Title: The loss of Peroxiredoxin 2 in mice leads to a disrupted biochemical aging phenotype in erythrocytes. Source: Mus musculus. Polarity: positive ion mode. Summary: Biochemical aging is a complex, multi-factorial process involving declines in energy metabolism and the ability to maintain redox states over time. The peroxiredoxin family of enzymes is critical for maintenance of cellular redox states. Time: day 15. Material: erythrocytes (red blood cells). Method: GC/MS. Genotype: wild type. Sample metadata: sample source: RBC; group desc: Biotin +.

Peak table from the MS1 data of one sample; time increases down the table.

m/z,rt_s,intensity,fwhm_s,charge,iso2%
55.1,327,7.9e4,4,-,-
71.1,327,2.7e5,2,-,-
56.1,327,1.9e5,3,-,-
127.3,327,1.2e5,1,-,-
125.7,327,1.1e5,2,-,-
112.1,327,8.0e4,1,-,-
68.3,327,7.5e4,1,-,-
99.1,328,1.4e5,2,-,-
98.2,328,9.4e4,1,-,-
86.2,328,1.3e5,1,-,-
84.7,328,8.7e4,1,-,-
57.2,328,6.8e4,2,-,-
74.8,328,1.6e5,2,-,-
70.8,329,7.0e4,1,-,-
211.0,329,1.1e5,1,-,-
253.1,329,6.0e4,2,-,-
281.2,330,1.9e5,1,-,-
282.2,330,7.2e4,1,-,-
119.9,331,6.3e4,1,-,-
120.2,332,6.2e4,1,-,-
84.1,332,1.8e5,1,-,-
56.0,332,7.5e4,2,-,-
51.0,333,6.5e4,1,-,-
392.1,333,1.2e5,1,1,-
280.7,333,7.5e4,2,-,-
211.1,333,6.4e4,1,-,-
86.2,333,6.4e4,2,-,-
336.3,334,1.6e5,1,1,-
188.0,334,1.3e5,3,-,-
163.0,334,6.4e4,2,-,-
133.1,334,2.2e5,1,-,-
206.1,334,1.9e5,2,-,-
168.1,334,1.9e5,1,-,-
192.1,334,1.9e5,2,-,-
59.1,334,1.5e5,1,-,-
252.1,334,1.5e5,1,-,-
71.2,334,1.3e5,1,-,-
76.1,334,1.2e5,3,-,-
218.7,334,1.0e5,1,-,-
172.1,334,1.0e5,1,-,-
232.2,334,9.3e4,1,-,-
251.2,334,7.3e4,2,-,-
117.1,334,7.0e4,1,-,-
135.0,334,6.8e4,1,-,-
99.4,334,6.4e4,2,-,-
132.7,334,1.9e5,2,-,-
189.2,334,1.6e5,1,-,-
174.2,334,1.4e5,1,-,-
131.1,334,1.3e5,2,-,-
193.1,334,1.2e5,1,-,-
70.1,334,1.2e5,1,-,-
151.3,334,9.0e4,1,-,-
219.4,334,9.0e4,1,-,-
216.3,334,8.6e4,1,-,-
190.1,334,8.2e4,1,-,-
158.0,334,7.9e4,2,-,-
210.1,334,6.8e4,2,-,-
78.1,334,6.4e4,3,-,-
115.0,334,6.4e4,1,-,-
96.1,335,8.7e4,3,-,-
66.0,335,8.4e4,3,-,-
87.0,335,7.4e4,2,-,-
120.1,337,8.1e4,7,-,-
186.1,337,7.8e4,1,-,-
56.0,338,1.7e5,1,-,-
196.9,338,8.9e4,2,-,-
78.1,338,9.3e4,2,-,-
70.1,338,7.3e4,2,-,-
145.7,338,2.2e5,1,-,-
266.2,338,2.1e5,2,-,-
131.0,338,2.1e5,1,-,-
221.2,338,2.1e5,1,1,18
177.2,338,1.9e5,1,-,-
59.1,338,1.4e5,2,-,-
209.1,338,1.2e5,3,-,-
117.0,338,1.0e5,1,-,-
158.2,338,9.5e4,2,-,-
119.1,338,9.4e4,1,-,-
69.9,338,9.3e4,1,-,-
102.2,338,9.2e4,1,-,-
194.1,338,9.2e4,2,-,-
132.1,338,8.6e4,1,-,-
267.2,338,8.6e4,1,-,-
178.1,338,8.6e4,1,-,-
180.2,338,7.5e4,1,-,-
242.2,338,6.8e4,2,-,-
244.0,338,6.6e4,1,-,-
133.1,339,2.7e5,1,-,-
177.1,339,2.3e5,2,-,-
100.0,339,2.0e5,1,1,-
69.0,339,1.8e5,6,-,-
243.1,339,1.6e5,1,-,-
191.1,339,1.6e5,1,-,-
150.2,339,1.6e5,1,-,-
168.1,339,1.3e5,1,-,-
193.0,339,1.3e5,1,-,-
58.1,339,1.2e5,2,-,-
265.4,339,9.6e4,1,-,-
104.0,339,9.5e4,1,-,-
71.0,339,9.1e4,2,-,-
145.0,339,8.5e4,1,-,-
134.1,339,8.4e4,1,-,-
189.2,339,8.0e4,1,-,-
135.0,339,7.2e4,1,-,-
159.1,339,7.1e4,1,-,-
130.3,339,7.1e4,1,-,-
99.1,339,6.3e4,1,-,-
228.2,339,6.2e4,1,-,-
173.8,339,2.2e5,2,-,-
66.3,339,7.6e4,2,-,-
86.1,339,7.0e4,1,-,-
179.2,339,6.3e4,1,-,-
280.6,339,1.5e5,1,-,-
282.1,339,1.1e5,1,-,-
283.2,339,1.1e5,1,-,-
96.0,340,7.7e4,2,-,-
208.0,341,1.0e5,1,-,-
130.9,341,1.1e5,3,-,-
56.2,341,1.3e5,2,-,-
59.1,341,9.3e4,3,-,-
131.3,341,6.0e4,1,-,-
392.2,342,1.4e5,1,1,14
191.2,342,9.8e4,2,-,-
146.4,342,1.2e5,4,-,-
99.4,342,1.0e5,1,-,-
280.9,343,7.2e4,2,-,-
86.2,343,9.2e4,2,-,-
193.1,343,8.0e4,1,-,-
221.2,343,6.6e4,3,-,-
120.1,344,7.1e4,6,-,-
174.2,345,1.0e5,1,-,-
130.2,345,1.7e5,1,-,-
202.2,345,1.5e5,1,1,-
68.5,345,7.6e4,2,-,-
131.2,345,6.0e4,2,-,-
146.2,346,1.7e5,2,-,-
59.1,346,7.1e4,3,-,-
96.1,346,6.6e4,2,-,-
198.2,346,1.8e5,1,1,-
206.2,347,7.8e4,3,-,-
255.1,348,1.4e5,2,1,12
227.0,348,7.5e4,2,-,-
193.0,348,6.3e4,2,-,-
210.5,348,1.8e5,2,-,-
281.1,348,1.8e5,2,1,18
133.1,348,1.2e5,1,-,-
212.0,348,9.1e4,2,-,-
209.8,348,8.3e4,2,-,-
103.0,348,8.8e4,1,-,-
66.1,348,7.0e4,4,-,-
58.2,348,6.7e4,1,-,-
135.1,348,6.2e4,3,-,-
149.1,348,6.7e4,5,-,-
170.2,349,6.5e4,2,-,-
173.2,349,2.2e5,1,-,-
253.3,349,2.1e5,1,-,-
56.1,349,1.1e5,1,-,-
145.3,349,8.1e4,1,-,-
154.2,349,6.6e4,1,-,-
172.1,349,1.1e5,1,-,-
327.2,349,6.9e4,1,-,-
76.1,350,9.2e4,1,-,-
206.6,350,1.7e5,3,-,-
193.1,350,8.5e4,2,-,-
191.2,351,2.0e5,2,-,-
221.0,351,1.2e5,1,1,-
118.1,352,6.2e4,2,-,-
192.2,354,9.3e4,6,-,-
96.1,354,7.8e4,1,-,-
120.0,354,6.5e4,1,-,-
149.0,354,6.1e4,2,-,-
209.1,355,9.8e4,2,-,-
75.3,355,1.4e5,2,-,-
76.0,355,8.7e4,3,-,-
149.3,355,6.7e4,1,-,-
189.2,356,1.4e5,1,-,-
86.2,356,8.2e4,1,-,-
206.1,357,9.2e4,1,-,-
98.2,358,1.2e5,2,-,-
145.8,359,2.2e5,3,-,-
188.3,359,1.9e5,3,-,-
131.1,359,1.3e5,2,-,-
145.2,359,1.1e5,2,-,-
79.0,359,1.0e5,2,-,-
133.2,359,9.6e4,3,-,-
74.1,359,2.5e5,2,-,-
191.2,359,2.2e5,2,-,-
99.1,359,1.4e5,1,-,-
71.2,359,1.0e5,2,-,-
59.0,359,9.8e4,2,-,-
78.1,359,9.2e4,2,-,-
58.1,359,9.0e4,3,-,-
87.2,359,8.7e4,2,-,-
64.1,359,8.5e4,1,-,-
132.0,359,8.5e4,2,-,-
170.2,359,6.6e4,2,-,-
52.0,359,6.2e4,1,-,-
72.1,360,2.1e5,3,-,-
130.1,360,1.3e5,2,-,-
100.0,360,1.1e5,2,-,-
70.1,360,8.0e4,3,-,-
56.1,360,9.3e4,2,-,-
132.9,360,7.9e4,2,-,-
96.0,360,8.7e4,1,-,-
209.1,360,8.4e4,2,-,-
112.2,360,7.9e4,1,-,-
223.1,360,6.1e4,2,1,-
198.1,360,6.1e4,1,-,-
114.2,361,7.0e4,1,-,-
192.2,362,2.5e5,2,-,-
170.2,362,7.8e4,1,-,-
193.0,362,6.1e4,4,-,-
163.1,362,1.3e5,1,-,-
177.2,362,1.2e5,1,-,-
179.1,362,1.1e5,1,1,-
105.0,362,1.1e5,2,-,-
209.0,363,7.5e4,1,-,-
237.0,363,8.4e4,2,-,-
281.3,363,7.1e4,6,-,-
86.1,363,1.4e5,1,-,-
209.2,364,7.6e4,2,-,-
237.1,364,7.6e4,1,-,-
241.2,365,7.4e4,1,-,-
66.1,365,8.7e4,1,-,-
191.2,366,1.3e5,2,-,-
67.1,366,1.0e5,2,-,-
206.2,367,8.3e4,4,-,-
192.4,367,6.6e4,1,-,-
84.1,367,6.3e4,2,-,-
216.2,368,1.1e5,1,-,-
55.1,368,7.7e4,2,-,-
128.2,369,1.4e5,2,-,-
115.2,369,1.4e5,1,-,-
114.0,369,8.1e4,1,-,-
169.3,369,7.9e4,2,-,-
143.0,369,7.4e4,2,-,-
146.1,369,9.1e4,2,-,-
192.0,369,7.6e4,2,-,-
146.6,371,2.7e5,1,-,-
169.7,371,1.1e5,1,-,-
288.5,371,1.7e5,2,-,-
125.4,371,9.4e4,2,-,-
252.0,371,8.7e4,2,-,-
219.1,371,7.6e4,2,-,-
161.1,372,2.5e5,2,-,-
102.1,372,2.5e5,2,-,-
220.3,372,2.1e5,1,-,-
114.1,372,1.9e5,3,-,-
290.5,372,1.8e5,2,-,-
289.5,372,1.6e5,1,-,-
309.1,372,1.5e5,1,-,-
51.1,372,1.5e5,1,-,-
187.4,372,1.2e5,1,-,-
88.1,372,9.4e4,2,-,-
83.3,372,7.2e4,2,-,-
306.1,372,6.5e4,1,-,-
291.1,372,2.7e5,2,-,-
78.1,372,2.5e5,2,-,-
287.0,372,2.5e5,1,-,-
268.1,372,2.4e5,1,-,-
254.1,372,2.2e5,1,-,-
166.1,372,2.1e5,1,-,-
106.0,372,2.1e5,2,-,-
164.2,372,2.0e5,2,-,-
66.1,372,2.0e5,1,-,-
113.0,372,1.9e5,2,-,-
175.2,372,1.8e5,1,-,-
176.1,372,1.8e5,2,-,-
126.2,372,1.8e5,1,-,-
279.4,372,1.8e5,1,-,-
79.0,372,1.8e5,2,-,-
288.9,372,1.7e5,1,-,-
122.0,372,1.7e5,1,-,-
290.1,372,1.7e5,2,-,-
112.2,372,1.5e5,1,-,-
63.2,372,1.5e5,1,-,-
168.0,372,1.4e5,1,-,-
144.1,372,1.3e5,1,-,-
309.6,372,1.3e5,1,-,-
307.8,372,1.2e5,2,-,-
239.1,372,1.2e5,1,-,-
101.1,372,1.1e5,2,-,-
265.1,372,1.1e5,1,-,-
287.9,372,1.1e5,2,-,-
109.0,372,1.1e5,1,-,-
278.5,372,1.1e5,1,-,-
96.1,372,1.1e5,2,-,-
97.0,372,1.1e5,2,-,-
266.1,372,1.1e5,1,-,-
228.9,372,1.1e5,1,-,-
52.2,372,1.0e5,1,-,-
84.2,372,1.0e5,2,-,-
219.7,372,9.5e4,2,-,-
86.2,372,9.1e4,2,-,-
201.8,372,8.6e4,1,-,-
237.1,372,8.3e4,1,-,-
53.1,372,8.1e4,2,-,-
68.3,372,7.8e4,3,-,-
54.1,372,7.8e4,2,-,-
62.1,372,7.8e4,1,-,-
275.8,372,7.7e4,1,-,-
305.1,372,7.0e4,2,-,-
95.1,372,7.0e4,1,-,-
277.8,372,6.9e4,1,-,-
67.1,372,6.7e4,3,-,-
241.1,372,6.0e4,1,-,-
188.1,372,2.7e5,2,-,-
87.1,372,2.4e5,2,-,-
150.1,372,2.2e5,2,-,-
280.2,372,2.0e5,2,-,-
238.4,372,9.6e4,2,-,-
186.8,372,9.2e4,2,-,-
217.3,372,6.9e4,1,-,-
159.1,372,6.9e4,2,-,-
158.3,372,7.4e4,2,-,-
62.9,372,6.5e4,1,-,-
50.5,373,6.0e4,1,-,-
68.7,373,2.5e5,2,-,-
160.2,373,1.8e5,1,-,-
125.6,373,6.7e4,1,-,-
69.1,374,2.7e5,2,-,-
128.1,374,1.7e5,2,-,-
100.3,374,1.4e5,1,-,-
99.0,374,9.6e4,2,-,-
144.2,374,8.0e4,2,-,-
54.1,374,7.1e4,1,-,-
99.9,374,1.5e5,2,-,-
143.1,374,1.1e5,2,-,-
197.3,375,8.2e4,1,-,-
212.2,375,6.2e4,1,-,-
193.2,377,6.8e4,4,-,-
206.6,377,1.1e5,1,-,-
299.2,379,1.2e5,8,-,-
221.2,379,1.0e5,1,-,-
131.2,379,8.4e4,1,-,-
189.2,380,1.5e5,1,-,-
76.1,380,9.4e4,3,-,-
188.2,380,9.2e4,1,-,-
114.2,380,6.5e4,1,-,-
298.3,380,6.1e4,1,-,-
146.1,380,5.9e4,2,-,-
191.1,380,1.4e5,2,-,-
149.2,380,7.6e4,1,-,-
133.2,380,6.4e4,3,-,-
66.1,380,7.0e4,2,-,-
267.1,381,6.8e4,2,-,-
57.1,381,6.5e4,2,-,-
169.3,382,9.8e4,1,-,-
84.1,382,7.0e4,2,-,-
146.7,382,1.5e5,2,-,-
168.9,382,9.7e4,2,-,-
76.2,383,1.1e5,2,-,-
71.9,383,1.1e5,1,-,-
298.4,383,6.4e4,1,-,-
192.9,383,6.1e4,4,-,-
146.1,384,6.5e4,2,-,-
188.2,384,9.4e4,1,-,-
174.0,385,1.2e5,1,-,-
341.0,385,1.0e5,2,-,-
178.2,385,6.0e4,2,-,-
315.9,385,2.0e5,1,-,-
151.2,385,1.7e5,1,1,-
58.1,385,1.1e5,2,-,-
316.3,385,1.0e5,1,-,-
76.1,385,9.4e4,1,-,-
266.2,385,8.2e4,1,-,-
71.1,385,8.2e4,1,-,-
192.3,385,8.1e4,1,-,-
170.1,385,6.7e4,1,-,-
221.3,385,6.3e4,1,-,-
252.1,385,6.1e4,1,-,-
131.2,385,6.1e4,3,-,-
100.1,386,8.2e4,2,-,-
216.3,386,1.4e5,1,-,-
66.1,386,1.0e5,4,-,-
59.1,386,9.0e4,4,-,-
139.9,386,8.2e4,2,-,-
141.5,386,2.2e5,1,-,-
140.6,386,5.9e4,1,-,-
191.9,386,9.3e4,2,-,-
222.2,387,6.3e4,1,-,-
67.2,387,1.2e5,2,-,-
149.2,387,8.2e4,3,-,-
209.2,387,1.6e5,2,1,22
110.2,387,1.2e5,1,-,-
97.2,387,1.0e5,2,-,-
152.1,387,1.0e5,2,-,-
76.3,387,8.4e4,2,-,-
223.3,387,8.0e4,1,-,-
193.2,387,8.0e4,5,-,-
429.4,387,6.7e4,3,-,-
96.2,387,2.3e5,1,-,-
68.1,387,2.2e5,1,-,-
58.2,387,2.0e5,2,-,-
195.2,387,1.9e5,1,1,24
54.1,387,1.9e5,1,-,-
84.1,387,1.7e5,1,-,-
57.1,387,1.4e5,2,-,-
82.1,387,1.4e5,2,-,-
55.1,387,1.3e5,2,-,-
